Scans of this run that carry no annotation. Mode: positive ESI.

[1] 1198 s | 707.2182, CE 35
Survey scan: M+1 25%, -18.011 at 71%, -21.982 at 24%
365.144=100.0%

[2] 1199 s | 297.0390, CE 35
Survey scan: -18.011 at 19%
279.052=100.0%
281.088=24.2%
278.304=11.1%
137.165=7.7%
287.841=7.5%
207.187=6.5%
222.997=4.9%

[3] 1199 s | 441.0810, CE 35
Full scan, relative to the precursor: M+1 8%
323.045=100.0%
305.006=12.5%
423.052=6.1%

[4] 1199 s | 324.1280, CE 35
268.157=100.0%

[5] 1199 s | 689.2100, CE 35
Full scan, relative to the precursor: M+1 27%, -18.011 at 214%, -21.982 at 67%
527.243=100.0%
365.263=41.2%
629.411=38.6%
347.193=34.6%
509.318=33.3%
528.451=7.6%
672.357=5.1%
680.613=4.7%

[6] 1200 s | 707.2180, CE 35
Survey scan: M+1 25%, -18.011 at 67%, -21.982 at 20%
365.173=100.0%

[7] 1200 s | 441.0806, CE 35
322.951=100.0%
305.050=15.9%
422.989=6.9%

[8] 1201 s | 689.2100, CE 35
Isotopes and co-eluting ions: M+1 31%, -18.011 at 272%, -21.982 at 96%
527.239=100.0%
509.219=28.0%
365.337=19.1%
347.183=14.4%
629.048=11.6%
510.268=7.9%
671.431=6.6%

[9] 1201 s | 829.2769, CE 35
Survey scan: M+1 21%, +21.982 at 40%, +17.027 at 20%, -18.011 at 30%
811.361=100.0%

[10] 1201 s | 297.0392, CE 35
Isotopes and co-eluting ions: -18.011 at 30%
279.133=100.0%
281.006=40.2%
278.315=21.5%
269.099=7.1%
251.255=5.0%
209.944=4.3%

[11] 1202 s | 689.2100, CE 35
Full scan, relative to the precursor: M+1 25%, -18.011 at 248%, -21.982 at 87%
527.223=100.0%
509.275=37.6%
629.291=25.9%
347.145=16.9%
365.267=13.4%
671.371=6.5%

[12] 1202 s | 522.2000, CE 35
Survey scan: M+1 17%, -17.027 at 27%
324.964=100.0%
486.538=97.4%
487.173=37.2%
504.912=21.9%
350.744=21.6%
323.720=20.1%
379.134=19.6%
288.753=6.0%
163.033=5.3%

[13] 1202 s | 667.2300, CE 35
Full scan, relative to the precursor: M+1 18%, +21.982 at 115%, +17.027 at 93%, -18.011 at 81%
556.074=100.0%
649.179=94.5%
653.369=82.1%
505.101=67.6%
524.569=66.6%
588.228=55.7%
567.328=35.7%
549.069=30.2%
607.075=23.8%
541.247=20.3%
365.276=18.3%
523.417=17.4%
646.663=17.0%
429.190=15.4%
527.185=11.5%
509.567=9.6%

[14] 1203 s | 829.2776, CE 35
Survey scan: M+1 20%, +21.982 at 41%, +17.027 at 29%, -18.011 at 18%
534.851=100.0%
260.106=58.9%
818.148=50.5%

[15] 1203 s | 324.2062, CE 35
268.172=100.0%
288.286=8.1%
306.118=5.7%
126.890=4.3%
212.119=4.3%

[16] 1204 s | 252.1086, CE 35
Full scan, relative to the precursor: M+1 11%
135.957=100.0%

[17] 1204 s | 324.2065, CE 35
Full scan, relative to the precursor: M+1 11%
268.152=100.0%
288.204=5.5%
289.013=5.3%

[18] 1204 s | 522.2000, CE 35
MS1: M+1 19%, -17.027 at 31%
486.797=100.0%
325.021=64.2%
504.441=37.4%
342.940=14.5%
441.860=10.6%
512.252=8.4%
185.152=7.4%
431.687=5.9%
179.954=4.9%
162.878=4.7%
359.105=4.0%

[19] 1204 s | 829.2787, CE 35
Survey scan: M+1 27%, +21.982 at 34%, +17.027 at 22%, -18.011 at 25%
417.685=100.0%

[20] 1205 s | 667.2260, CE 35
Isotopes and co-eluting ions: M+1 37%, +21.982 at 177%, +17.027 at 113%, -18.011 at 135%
487.003=100.0%
325.291=95.9%
576.256=69.2%
307.051=52.2%
469.208=46.5%
560.542=45.9%
314.806=37.5%
649.034=29.2%
365.276=28.6%
387.195=17.0%
436.699=17.0%

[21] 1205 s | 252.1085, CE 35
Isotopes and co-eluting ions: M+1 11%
135.919=100.0%

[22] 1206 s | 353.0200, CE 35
262.838=100.0%
232.998=41.4%
334.824=34.8%
235.069=33.9%
292.926=23.5%
245.067=9.9%
317.130=7.1%
234.295=4.9%

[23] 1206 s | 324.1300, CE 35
268.147=100.0%

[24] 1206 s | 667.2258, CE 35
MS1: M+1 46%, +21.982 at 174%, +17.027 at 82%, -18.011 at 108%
649.318=100.0%
648.707=56.2%
325.010=27.2%
364.949=26.8%
656.701=22.6%
390.255=21.1%
308.889=16.0%
637.917=15.7%
367.268=14.5%
329.244=14.4%
620.852=10.7%
649.982=10.3%
486.846=7.4%

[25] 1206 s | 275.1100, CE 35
257.045=100.0%
185.102=18.9%
156.855=10.0%
229.082=7.6%
252.239=6.6%
255.772=4.5%
198.880=4.1%

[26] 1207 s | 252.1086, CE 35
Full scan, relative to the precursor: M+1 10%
135.958=100.0%

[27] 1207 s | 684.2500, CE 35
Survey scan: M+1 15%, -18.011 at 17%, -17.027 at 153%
325.053=100.0%
310.728=87.7%
648.126=79.8%
366.394=67.9%
428.905=57.8%
201.148=37.0%
377.975=31.3%
597.954=29.4%

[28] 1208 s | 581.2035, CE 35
275.161=100.0%
329.188=38.9%
545.266=25.2%
540.707=23.3%
352.798=14.3%
463.125=12.9%
385.224=12.0%
455.332=10.8%
419.250=8.7%
509.291=8.0%
442.454=6.7%
468.329=6.4%
365.325=6.3%
521.394=5.2%
570.625=4.1%
486.529=4.1%

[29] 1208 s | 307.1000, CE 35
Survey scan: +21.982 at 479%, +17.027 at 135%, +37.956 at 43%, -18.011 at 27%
289.017=100.0%
144.970=75.6%
261.222=33.8%
127.009=23.2%
271.054=22.4%
175.040=18.1%
278.797=14.0%
235.128=10.4%
287.140=7.4%
174.023=7.0%
266.087=4.6%
211.118=4.3%

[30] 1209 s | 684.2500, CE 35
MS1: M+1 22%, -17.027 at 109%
535.299=100.0%
256.381=59.3%
648.492=33.7%

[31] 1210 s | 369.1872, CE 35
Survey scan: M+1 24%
323.006=100.0%
327.210=40.1%
351.149=37.3%
278.964=13.9%
253.112=13.4%
352.172=6.8%
333.925=6.2%
251.034=6.0%
118.159=5.3%
333.309=4.7%
243.285=4.3%
350.252=4.2%
277.120=4.1%

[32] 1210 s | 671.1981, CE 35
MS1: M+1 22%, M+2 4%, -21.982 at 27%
633.666=100.0%
612.857=67.5%
330.391=41.1%
480.343=39.4%
515.966=18.4%
626.243=17.4%
514.263=17.3%
317.343=11.9%

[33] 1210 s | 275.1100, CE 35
256.984=100.0%
185.021=29.2%
233.953=21.3%
230.995=10.0%
245.142=8.8%
204.240=7.8%
243.230=7.7%
255.140=6.1%
125.068=5.3%
222.223=5.0%
112.949=5.0%
106.928=4.9%
156.836=4.8%
257.939=4.5%
175.086=4.2%

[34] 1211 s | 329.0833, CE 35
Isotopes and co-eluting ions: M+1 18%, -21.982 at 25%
167.030=100.0%
185.036=40.0%
311.208=11.1%
293.160=5.1%

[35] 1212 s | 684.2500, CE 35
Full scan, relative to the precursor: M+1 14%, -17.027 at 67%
620.424=100.0%
503.782=76.5%
429.232=40.7%
593.606=38.3%
667.918=35.9%
389.481=30.4%
666.154=29.6%
341.414=19.7%

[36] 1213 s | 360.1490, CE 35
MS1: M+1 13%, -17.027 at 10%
325.077=100.0%
342.967=11.6%
324.381=11.1%
342.044=8.8%
162.995=4.3%

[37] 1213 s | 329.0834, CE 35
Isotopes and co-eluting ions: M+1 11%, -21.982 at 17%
166.943=100.0%
185.015=37.5%
311.190=16.3%
268.950=12.3%
250.877=10.9%
252.800=5.8%
283.237=5.4%

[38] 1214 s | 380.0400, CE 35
261.859=100.0%
217.826=28.5%
361.942=16.9%
289.272=7.6%
361.244=6.6%
291.846=5.8%

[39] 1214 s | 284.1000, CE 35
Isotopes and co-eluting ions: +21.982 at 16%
151.976=100.0%
266.215=8.0%
267.137=5.3%

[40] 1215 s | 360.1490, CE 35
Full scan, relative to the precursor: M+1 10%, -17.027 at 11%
324.999=100.0%
342.052=13.9%
324.347=13.9%
342.923=7.0%
162.890=4.4%

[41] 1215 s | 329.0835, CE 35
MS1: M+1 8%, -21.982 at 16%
166.988=100.0%
185.030=47.9%
311.148=31.7%
252.854=19.6%
148.962=11.5%
250.882=9.6%
124.957=5.5%
287.725=4.9%
299.107=4.6%

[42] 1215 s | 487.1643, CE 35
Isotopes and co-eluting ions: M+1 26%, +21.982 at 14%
469.183=100.0%
342.997=63.6%
468.108=54.0%
368.787=42.7%
324.694=41.5%
282.146=34.5%
244.026=32.0%
455.155=28.2%
341.360=23.3%

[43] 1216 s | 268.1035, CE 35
136.003=100.0%

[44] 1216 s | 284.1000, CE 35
151.948=100.0%
266.335=8.9%

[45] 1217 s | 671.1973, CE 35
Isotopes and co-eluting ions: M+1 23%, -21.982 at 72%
365.231=100.0%
606.667=42.1%
328.975=23.9%
509.423=15.4%
272.120=10.6%
652.388=4.6%

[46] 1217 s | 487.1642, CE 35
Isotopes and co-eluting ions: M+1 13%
471.069=100.0%
347.161=43.6%
459.139=27.7%
437.754=22.2%
319.288=21.3%
325.213=17.8%
145.044=12.5%
469.903=12.2%
145.882=8.3%
468.137=7.7%
306.071=7.2%
366.937=6.7%
343.006=6.6%
307.128=6.6%
278.176=5.3%
439.092=5.1%
469.282=5.1%

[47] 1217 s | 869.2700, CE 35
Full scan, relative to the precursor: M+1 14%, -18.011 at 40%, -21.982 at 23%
527.298=100.0%
682.753=43.0%

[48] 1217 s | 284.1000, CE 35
151.956=100.0%
249.100=7.8%
266.176=7.5%
265.175=6.8%
267.029=5.6%

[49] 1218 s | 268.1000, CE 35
136.024=100.0%

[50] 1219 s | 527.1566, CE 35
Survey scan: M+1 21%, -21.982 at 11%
365.166=100.0%
347.232=39.3%
467.247=22.4%
509.362=13.7%
366.189=4.3%

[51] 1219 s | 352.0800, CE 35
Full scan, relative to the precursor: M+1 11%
263.781=100.0%
333.951=67.9%
315.906=29.4%
233.991=23.0%
261.867=21.9%
245.930=21.2%
218.003=18.1%
307.738=17.6%
189.964=12.4%
303.931=7.2%
262.881=4.9%

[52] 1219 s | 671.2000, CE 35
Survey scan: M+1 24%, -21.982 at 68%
329.317=100.0%
635.372=67.3%
611.458=62.4%
632.691=25.6%
617.132=21.9%
419.983=17.2%
434.669=16.9%
509.400=16.6%
365.304=12.6%
420.965=10.0%

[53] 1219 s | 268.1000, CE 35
136.000=100.0%

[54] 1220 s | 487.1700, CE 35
325.015=100.0%
468.396=38.5%
469.100=31.1%
289.037=27.9%
414.819=23.3%
448.986=22.9%
350.966=16.3%
312.971=15.2%
412.506=13.1%
455.424=12.7%
457.080=11.6%
315.204=7.0%
369.127=7.0%
441.074=6.8%
305.284=6.1%
425.225=5.9%
445.689=5.0%

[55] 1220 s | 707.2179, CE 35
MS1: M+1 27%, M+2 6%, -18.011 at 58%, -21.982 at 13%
365.244=100.0%

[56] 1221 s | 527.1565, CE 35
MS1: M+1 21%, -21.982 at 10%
365.185=100.0%
347.217=38.8%
467.245=23.2%
509.253=9.2%

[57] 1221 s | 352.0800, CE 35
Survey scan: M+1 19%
263.847=100.0%
333.939=68.4%
233.790=34.0%
307.725=21.3%
261.902=21.0%
316.045=19.5%
217.930=17.7%
263.178=16.5%
246.020=13.2%
303.974=4.5%

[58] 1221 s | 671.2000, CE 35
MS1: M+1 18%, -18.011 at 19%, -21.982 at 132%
329.170=100.0%
509.029=55.0%

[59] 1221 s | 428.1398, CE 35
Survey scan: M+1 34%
296.089=100.0%

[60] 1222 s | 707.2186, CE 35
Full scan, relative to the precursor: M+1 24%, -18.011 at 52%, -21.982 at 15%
365.247=100.0%
535.055=9.4%
653.314=6.9%

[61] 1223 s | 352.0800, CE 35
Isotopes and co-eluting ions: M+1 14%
263.878=100.0%
333.900=46.8%
261.828=31.2%
315.889=25.7%
233.983=24.3%
263.248=19.7%
307.855=16.3%
189.925=14.7%
217.933=14.4%
251.927=4.8%

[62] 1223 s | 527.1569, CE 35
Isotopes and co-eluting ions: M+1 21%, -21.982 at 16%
365.131=100.0%
347.149=42.4%
467.375=17.2%
509.158=6.7%

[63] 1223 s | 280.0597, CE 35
233.905=100.0%
189.985=8.1%
261.912=5.8%

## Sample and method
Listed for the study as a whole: food metagenome, blank sample
Mass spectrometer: LTQ-FT (Thermo Fisher Scientific)
Run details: organism: food metagenome; food: Bread
Study: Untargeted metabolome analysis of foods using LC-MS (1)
